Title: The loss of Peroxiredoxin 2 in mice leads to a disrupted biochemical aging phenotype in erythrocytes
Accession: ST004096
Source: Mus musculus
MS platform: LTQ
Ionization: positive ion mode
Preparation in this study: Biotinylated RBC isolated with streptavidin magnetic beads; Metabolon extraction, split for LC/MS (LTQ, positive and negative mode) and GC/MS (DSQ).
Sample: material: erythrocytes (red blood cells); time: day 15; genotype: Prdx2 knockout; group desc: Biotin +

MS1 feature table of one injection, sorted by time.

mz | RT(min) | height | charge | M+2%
588.3 | 5.33 | 1.3e4 | - | -
143.2 | 5.33 | 1.3e4 | - | -
234.1 | 5.34 | 4.8e4 | - | -
574.3 | 5.34 | 4.5e4 | - | -
683.3 | 5.34 | 2.4e4 | - | -
789.4 | 5.34 | 2.1e4 | - | -
758.6 | 5.34 | 2.1e4 | - | -
518.0 | 5.34 | 1.5e4 | - | -
377.2 | 5.34 | 6.1e4 | - | -
390.4 | 5.34 | 4.7e4 | - | -
510.3 | 5.34 | 4.1e4 | - | -
506.0 | 5.34 | 3.5e4 | - | -
568.2 | 5.34 | 2.4e4 | - | -
556.2 | 5.34 | 2.0e4 | - | -
826.1 | 5.34 | 2.0e4 | - | -
616.3 | 5.34 | 1.6e4 | - | -
800.5 | 5.34 | 1.6e4 | - | -
536.2 | 5.34 | 1.4e4 | - | -
166.1 | 5.35 | 5.1e4 | - | -
464.3 | 5.35 | 3.9e4 | - | -
269.3 | 5.35 | 3.4e4 | - | -
206.1 | 5.35 | 3.0e4 | - | -
763.5 | 5.35 | 2.9e4 | 1 | -
798.0 | 5.35 | 2.9e4 | - | -
511.3 | 5.35 | 2.5e4 | - | -
726.4 | 5.35 | 2.4e4 | - | -
533.2 | 5.35 | 2.3e4 | - | -
184.2 | 5.35 | 2.0e4 | - | -
759.2 | 5.35 | 1.9e4 | - | -
226.4 | 5.35 | 1.8e4 | - | -
874.4 | 5.35 | 1.5e4 | - | -
716.3 | 5.35 | 1.5e4 | - | -
647.2 | 5.35 | 1.2e4 | - | -
190.1 | 5.35 | 1.1e4 | - | -
675.2 | 5.35 | 1.1e4 | - | -
605.0 | 5.35 | 9.9e3 | - | -
299.3 | 5.36 | 4.7e4 | - | -
349.2 | 5.36 | 3.5e4 | - | -
303.2 | 5.36 | 3.4e4 | - | -
496.1 | 5.36 | 2.5e4 | - | -
672.4 | 5.36 | 2.3e4 | - | -
737.1 | 5.36 | 1.8e4 | - | -
608.4 | 5.36 | 1.6e4 | - | -
555.4 | 5.36 | 1.5e4 | - | -
238.3 | 5.36 | 1.3e4 | - | -
543.3 | 5.36 | 1.3e4 | - | -
617.7 | 5.36 | 1.3e4 | - | -
662.6 | 5.36 | 1.1e4 | - | -
278.4 | 5.36 | 4.4e4 | - | -
150.2 | 5.36 | 4.4e4 | - | -
455.1 | 5.36 | 4.3e4 | - | -
186.2 | 5.36 | 3.7e4 | - | -
168.1 | 5.36 | 3.7e4 | - | -
651.4 | 5.36 | 3.5e4 | - | -
358.2 | 5.36 | 3.3e4 | - | -
668.5 | 5.36 | 2.6e4 | - | -
787.8 | 5.36 | 2.4e4 | - | -
703.3 | 5.36 | 2.3e4 | - | -
678.7 | 5.36 | 2.2e4 | - | -
780.2 | 5.36 | 2.0e4 | - | -
715.7 | 5.36 | 1.9e4 | 1 | -
859.7 | 5.36 | 1.7e4 | - | -
902.4 | 5.36 | 1.5e4 | - | -
638.6 | 5.36 | 1.3e4 | - | -
379.3 | 5.37 | 5.7e4 | - | -
317.2 | 5.37 | 4.6e4 | - | -
343.3 | 5.37 | 4.0e4 | - | -
393.4 | 5.37 | 3.1e4 | - | -
802.2 | 5.37 | 2.4e4 | 1 | -
157.2 | 5.37 | 2.3e4 | - | -
486.2 | 5.37 | 2.0e4 | - | -
212.2 | 5.37 | 1.9e4 | - | -
497.2 | 5.37 | 1.8e4 | - | -
799.1 | 5.37 | 1.7e4 | - | -
680.0 | 5.37 | 1.7e4 | - | -
492.3 | 5.37 | 1.7e4 | - | -
618.6 | 5.37 | 1.1e4 | - | -
271.2 | 5.38 | 5.7e4 | - | -
785.5 | 5.38 | 5.6e4 | 1 | -
287.2 | 5.38 | 4.7e4 | - | -
500.2 | 5.38 | 4.6e4 | 1 | -
316.2 | 5.38 | 4.2e4 | - | -
241.2 | 5.38 | 3.6e4 | - | -
717.4 | 5.38 | 2.5e4 | - | -
224.2 | 5.38 | 2.5e4 | - | -
350.2 | 5.38 | 1.8e4 | - | -
518.3 | 5.38 | 1.6e4 | - | -
610.1 | 5.38 | 1.6e4 | - | -
708.0 | 5.38 | 1.5e4 | - | -
889.7 | 5.38 | 1.4e4 | - | -
127.2 | 5.38 | 1.4e4 | - | -
538.3 | 5.38 | 1.3e4 | - | -
778.5 | 5.38 | 3.0e4 | - | -
293.2 | 5.38 | 2.6e4 | - | -
621.5 | 5.38 | 2.2e4 | - | -
625.5 | 5.38 | 1.8e4 | - | -
692.4 | 5.38 | 1.4e4 | - | -
720.4 | 5.39 | 5.5e4 | - | -
742.4 | 5.39 | 4.3e4 | 1 | -
449.4 | 5.39 | 4.0e4 | - | -
488.3 | 5.39 | 3.5e4 | - | -
780.5 | 5.39 | 2.4e4 | - | -
430.1 | 5.39 | 2.4e4 | - | -
820.5 | 5.39 | 2.3e4 | 1 | -
576.2 | 5.39 | 2.2e4 | - | -
493.4 | 5.39 | 1.9e4 | - | -
491.2 | 5.39 | 1.8e4 | - | -
562.3 | 5.39 | 1.6e4 | - | -
639.6 | 5.39 | 1.6e4 | - | -
724.4 | 5.39 | 1.6e4 | - | -
483.3 | 5.39 | 1.5e4 | - | -
392.1 | 5.40 | 4.4e4 | - | -
718.2 | 5.40 | 2.7e4 | - | -
236.2 | 5.40 | 2.2e4 | - | -
145.1 | 5.40 | 2.1e4 | - | -
827.5 | 5.40 | 2.0e4 | - | -
667.7 | 5.40 | 1.8e4 | - | -
841.4 | 5.40 | 1.8e4 | - | -
730.1 | 5.40 | 1.5e4 | - | -
531.5 | 5.40 | 1.5e4 | - | -
641.3 | 5.40 | 1.2e4 | - | -
711.4 | 5.40 | 1.1e4 | - | -
308.2 | 5.40 | 5.3e4 | - | -
650.3 | 5.40 | 4.8e4 | - | -
469.2 | 5.40 | 4.7e4 | - | -
774.5 | 5.40 | 4.4e4 | - | -
351.4 | 5.40 | 4.0e4 | - | -
537.3 | 5.40 | 3.1e4 | - | -
465.1 | 5.40 | 2.9e4 | - | -
843.5 | 5.40 | 2.7e4 | 1 | -
823.8 | 5.40 | 2.3e4 | - | -
494.3 | 5.40 | 2.2e4 | - | -
846.4 | 5.40 | 2.1e4 | - | -
237.2 | 5.40 | 1.9e4 | - | -
860.3 | 5.40 | 1.6e4 | - | -
155.2 | 5.40 | 1.4e4 | - | -
170.2 | 5.40 | 1.4e4 | - | -
890.4 | 5.40 | 1.2e4 | - | -
872.8 | 5.40 | 9.9e3 | - | -
389.4 | 5.41 | 3.8e4 | - | -
778.3 | 5.41 | 3.4e4 | - | -
533.5 | 5.41 | 3.4e4 | - | -
268.3 | 5.41 | 3.0e4 | - | -
452.2 | 5.41 | 2.4e4 | - | -
495.4 | 5.41 | 2.2e4 | - | -
749.5 | 5.41 | 1.9e4 | - | -
514.3 | 5.41 | 1.6e4 | - | -
707.3 | 5.41 | 1.6e4 | - | -
508.4 | 5.41 | 1.6e4 | - | -
600.2 | 5.41 | 1.5e4 | - | -
872.3 | 5.41 | 1.4e4 | - | -
158.2 | 5.41 | 1.3e4 | - | -
670.2 | 5.41 | 1.3e4 | - | -
454.9 | 5.42 | 4.3e4 | - | -
721.5 | 5.42 | 3.6e4 | - | -
534.2 | 5.42 | 3.3e4 | - | -
796.5 | 5.42 | 2.6e4 | 1 | -
535.2 | 5.42 | 2.2e4 | - | -
282.5 | 5.42 | 1.7e4 | - | -
530.2 | 5.42 | 1.2e4 | - | -
772.5 | 5.42 | 5.0e4 | - | -
570.4 | 5.42 | 3.4e4 | - | -
578.4 | 5.42 | 2.4e4 | - | -
539.3 | 5.42 | 2.3e4 | - | -
513.3 | 5.42 | 2.1e4 | - | -
826.6 | 5.42 | 1.6e4 | - | -
800.0 | 5.42 | 1.2e4 | - | -
862.5 | 5.42 | 1.2e4 | - | -
777.8 | 5.43 | 3.9e4 | - | -
512.2 | 5.43 | 3.3e4 | - | -
594.2 | 5.43 | 2.4e4 | - | -
800.6 | 5.43 | 1.7e4 | - | -
787.4 | 5.43 | 1.1e4 | - | -
691.2 | 5.43 | 1.1e4 | - | -
813.5 | 5.44 | 5.8e4 | - | -
475.3 | 5.44 | 5.8e4 | - | -
328.2 | 5.44 | 5.2e4 | - | -
460.3 | 5.44 | 5.8e4 | - | -
263.2 | 5.44 | 5.6e4 | - | -
456.1 | 5.44 | 5.3e4 | - | -
422.2 | 5.44 | 4.5e4 | - | -
457.2 | 5.44 | 3.8e4 | - | -
461.3 | 5.44 | 3.7e4 | - | -
465.5 | 5.44 | 3.3e4 | - | -
462.3 | 5.44 | 2.6e4 | - | -
561.1 | 5.44 | 1.9e4 | - | -
859.8 | 5.44 | 1.9e4 | - | -
799.1 | 5.44 | 1.7e4 | - | -
903.7 | 5.44 | 1.6e4 | - | -
601.3 | 5.44 | 1.6e4 | - | -
558.2 | 5.44 | 1.3e4 | - | -
468.1 | 5.45 | 6.1e4 | - | -
727.4 | 5.45 | 4.6e4 | - | -
773.5 | 5.45 | 2.9e4 | - | -
342.3 | 5.45 | 2.3e4 | - | -
610.0 | 5.45 | 1.9e4 | - | -
857.5 | 5.45 | 1.8e4 | 1 | -
898.5 | 5.45 | 1.7e4 | 1 | -
766.4 | 5.45 | 6.1e4 | 1 | -
486.2 | 5.45 | 5.7e4 | 1 | -
409.0 | 5.45 | 5.4e4 | - | -
637.3 | 5.45 | 4.5e4 | 1 | -
453.3 | 5.45 | 4.3e4 | - | -
319.2 | 5.45 | 4.1e4 | - | -
724.5 | 5.45 | 3.8e4 | 1 | -
553.6 | 5.45 | 3.6e4 | - | -
854.5 | 5.45 | 3.5e4 | 1 | -
554.4 | 5.45 | 3.5e4 | - | -
228.3 | 5.45 | 2.9e4 | - | -
776.5 | 5.45 | 2.6e4 | - | -
726.3 | 5.45 | 2.5e4 | - | -
485.3 | 5.45 | 2.5e4 | - | -
491.4 | 5.45 | 2.5e4 | - | -
754.3 | 5.45 | 2.3e4 | - | -
729.5 | 5.45 | 1.9e4 | - | -
563.6 | 5.45 | 1.5e4 | - | -
656.0 | 5.45 | 1.4e4 | - | -
847.5 | 5.45 | 9.0e3 | - | -
581.4 | 5.45 | 8.9e3 | - | -
771.5 | 5.46 | 4.2e4 | - | -
595.5 | 5.46 | 4.1e4 | - | -
639.5 | 5.46 | 3.9e4 | - | -
683.5 | 5.46 | 3.4e4 | - | -
623.8 | 5.46 | 2.3e4 | - | -
801.4 | 5.46 | 2.2e4 | - | -
866.6 | 5.46 | 1.8e4 | - | -
865.5 | 5.46 | 1.5e4 | - | -
176.2 | 5.46 | 9.0e3 | - | -
550.3 | 5.47 | 5.4e4 | - | -
434.4 | 5.47 | 5.4e4 | - | -
407.4 | 5.47 | 5.1e4 | - | -
432.5 | 5.47 | 4.1e4 | - | -
437.2 | 5.47 | 2.4e4 | - | -
787.9 | 5.47 | 2.3e4 | - | -
499.3 | 5.47 | 2.2e4 | - | -
848.5 | 5.47 | 1.9e4 | - | -
616.6 | 5.47 | 1.6e4 | - | -
704.2 | 5.47 | 1.2e4 | - | -
334.2 | 5.47 | 1.2e4 | - | -
843.0 | 5.47 | 1.2e4 | - | -
605.5 | 5.47 | 1.1e4 | - | -
404.3 | 5.47 | 3.9e4 | - | -
779.5 | 5.47 | 3.4e4 | - | -
820.5 | 5.47 | 3.1e4 | - | -
511.3 | 5.47 | 2.8e4 | - | -
578.4 | 5.47 | 1.9e4 | - | -
874.4 | 5.47 | 1.8e4 | - | -
347.2 | 5.47 | 1.6e4 | - | -
533.3 | 5.47 | 1.4e4 | - | -
701.4 | 5.47 | 1.4e4 | - | -
260.2 | 5.47 | 1.1e4 | - | -
629.3 | 5.48 | 6.0e4 | 1 | -
326.2 | 5.48 | 5.8e4 | - | -
322.3 | 5.48 | 5.7e4 | - | -
752.3 | 5.48 | 5.3e4 | - | -
484.2 | 5.48 | 4.3e4 | - | -
628.0 | 5.48 | 3.9e4 | - | -
283.2 | 5.48 | 3.7e4 | - | -
364.2 | 5.48 | 3.6e4 | - | -
310.2 | 5.48 | 3.5e4 | - | -
742.2 | 5.48 | 3.0e4 | - | -
717.5 | 5.48 | 2.9e4 | - | -
724.1 | 5.48 | 2.5e4 | - | -
738.2 | 5.48 | 2.4e4 | - | -
631.2 | 5.48 | 2.2e4 | - | -
490.3 | 5.48 | 2.2e4 | - | -
719.3 | 5.48 | 2.1e4 | - | -
868.4 | 5.48 | 2.1e4 | - | -
649.4 | 5.48 | 1.9e4 | - | -
596.4 | 5.48 | 1.8e4 | - | -
626.1 | 5.48 | 1.7e4 | - | -
483.5 | 5.49 | 3.1e4 | - | -
577.4 | 5.49 | 1.9e4 | - | -
728.5 | 5.49 | 1.9e4 | - | -
622.4 | 5.49 | 1.8e4 | - | -
881.1 | 5.49 | 1.6e4 | - | -
612.2 | 5.49 | 1.5e4 | - | -
880.3 | 5.49 | 1.3e4 | - | -
266.2 | 5.49 | 7.5e3 | - | -
852.5 | 5.49 | 4.2e4 | - | -
777.7 | 5.49 | 3.2e4 | - | -
448.2 | 5.49 | 2.9e4 | - | -
340.4 | 5.49 | 2.7e4 | - | -
398.4 | 5.49 | 2.1e4 | - | -
133.1 | 5.49 | 1.9e4 | - | -
694.3 | 5.49 | 1.8e4 | - | -
819.9 | 5.49 | 1.7e4 | - | -
713.5 | 5.49 | 1.3e4 | - | -
695.6 | 5.49 | 1.1e4 | - | -
576.2 | 5.49 | 1.0e4 | - | -
190.1 | 5.49 | 9.7e3 | - | -
745.8 | 5.50 | 4.6e4 | - | -
410.4 | 5.50 | 4.5e4 | - | -
744.5 | 5.50 | 3.1e4 | - | -
805.3 | 5.50 | 2.5e4 | - | -
825.5 | 5.50 | 2.1e4 | - | -
406.2 | 5.50 | 2.0e4 | - | -
708.3 | 5.50 | 1.9e4 | - | -
749.6 | 5.50 | 1.7e4 | - | -
709.6 | 5.50 | 1.4e4 | - | -
690.4 | 5.50 | 1.2e4 | - | -
586.3 | 5.51 | 3.1e4 | - | -
527.5 | 5.51 | 2.9e4 | - | -
798.6 | 5.51 | 2.8e4 | - | -
648.4 | 5.51 | 2.5e4 | - | -
651.7 | 5.51 | 2.4e4 | - | -
610.4 | 5.51 | 1.9e4 | - | -
666.4 | 5.51 | 1.7e4 | - | -
211.2 | 5.51 | 1.6e4 | - | -
600.3 | 5.51 | 1.6e4 | - | -
535.5 | 5.51 | 1.5e4 | - | -
667.6 | 5.51 | 1.4e4 | - | -
821.6 | 5.51 | 1.3e4 | - | -
346.1 | 5.51 | 4.9e4 | - | -
516.3 | 5.51 | 3.0e4 | - | -
561.4 | 5.51 | 2.0e4 | - | -
560.3 | 5.51 | 1.9e4 | - | -
861.5 | 5.51 | 1.5e4 | - | -
910.6 | 5.51 | 1.5e4 | - | -
849.8 | 5.51 | 1.4e4 | - | -
536.5 | 5.51 | 1.3e4 | - | -
565.4 | 5.51 | 9.3e3 | - | -
682.2 | 5.52 | 2.9e4 | - | -
797.6 | 5.52 | 2.7e4 | - | -
409.4 | 5.52 | 2.6e4 | - | -
607.4 | 5.52 | 2.1e4 | - | -
605.4 | 5.52 | 1.9e4 | - | -
864.5 | 5.52 | 1.2e4 | - | -
842.5 | 5.52 | 5.3e4 | 1 | 28
791.4 | 5.52 | 3.7e4 | - | -
788.4 | 5.52 | 1.8e4 | - | -
865.8 | 5.52 | 1.6e4 | - | -
540.1 | 5.52 | 1.3e4 | - | -
193.3 | 5.52 | 1.1e4 | - | -
580.3 | 5.53 | 2.9e4 | - | -
892.5 | 5.53 | 1.7e4 | - | -
826.5 | 5.53 | 1.6e4 | - | -
644.6 | 5.53 | 1.2e4 | - | -
905.3 | 5.53 | 1.1e4 | - | -
779.4 | 5.53 | 1.1e4 | - | -
191.2 | 5.53 | 8.9e3 | - | -
145.1 | 5.53 | 6.9e3 | - | -
333.2 | 5.54 | 5.5e4 | 1 | -
594.2 | 5.54 | 4.7e4 | - | -
824.3 | 5.54 | 4.5e4 | - | -
379.3 | 5.54 | 3.1e4 | - | -
839.6 | 5.54 | 2.7e4 | - | -
636.4 | 5.54 | 2.7e4 | 1 | -
766.7 | 5.54 | 2.1e4 | - | -
773.7 | 5.54 | 1.9e4 | - | -
572.5 | 5.54 | 1.8e4 | - | -
525.4 | 5.54 | 1.7e4 | - | -
683.0 | 5.54 | 1.6e4 | - | -
488.3 | 5.54 | 1.3e4 | - | -
596.1 | 5.54 | 1.0e4 | - | -
291.4 | 5.54 | 1.0e4 | - | -
891.3 | 5.54 | 9.9e3 | - | -
601.4 | 5.54 | 9.5e3 | - | -
614.4 | 5.54 | 9.2e3 | - | -
296.4 | 5.54 | 8.3e3 | - | -
243.2 | 5.55 | 5.6e4 | - | -
856.5 | 5.55 | 5.3e4 | 1 | 25
835.5 | 5.55 | 4.9e4 | - | -
685.5 | 5.55 | 3.5e4 | 1 | -
665.4 | 5.55 | 3.4e4 | - | -
556.2 | 5.55 | 3.4e4 | - | -
315.3 | 5.55 | 3.0e4 | - | -
337.2 | 5.55 | 2.7e4 | - | -
798.1 | 5.55 | 2.2e4 | - | -
848.5 | 5.55 | 1.7e4 | - | -
188.2 | 5.55 | 1.6e4 | - | -
566.1 | 5.55 | 1.1e4 | - | -
959.3 | 5.55 | 1.1e4 | - | -
238.3 | 5.55 | 1.0e4 | - | -
660.4 | 5.55 | 8.8e3 | - | -
623.4 | 5.55 | 7.7e3 | - | -
737.5 | 5.55 | 4.5e4 | - | -
468.2 | 5.55 | 3.0e4 | - | -
381.2 | 5.55 | 2.5e4 | - | -
823.7 | 5.55 | 2.4e4 | - | -
423.5 | 5.55 | 1.6e4 | - | -
404.6 | 5.55 | 1.5e4 | - | -
878.5 | 5.55 | 1.1e4 | - | -
608.2 | 5.55 | 7.6e3 | - | -
937.9 | 5.55 | 6.3e3 | - | -
380.2 | 5.56 | 5.4e4 | - | -
340.2 | 5.56 | 4.6e4 | - | -
341.3 | 5.56 | 3.2e4 | - | -
793.9 | 5.56 | 2.4e4 | - | -
578.4 | 5.56 | 2.2e4 | - | -
386.4 | 5.56 | 1.5e4 | - | -
491.4 | 5.56 | 8.0e3 | - | -
292.1 | 5.57 | 4.8e4 | - | -
336.2 | 5.57 | 4.3e4 | - | -
486.3 | 5.57 | 2.0e4 | - | -
298.4 | 5.57 | 1.6e4 | - | -
579.5 | 5.57 | 1.5e4 | - | -
564.3 | 5.57 | 1.2e4 | - | -
508.3 | 5.57 | 1.5e4 | - | -
707.5 | 5.57 | 1.1e4 | - | -
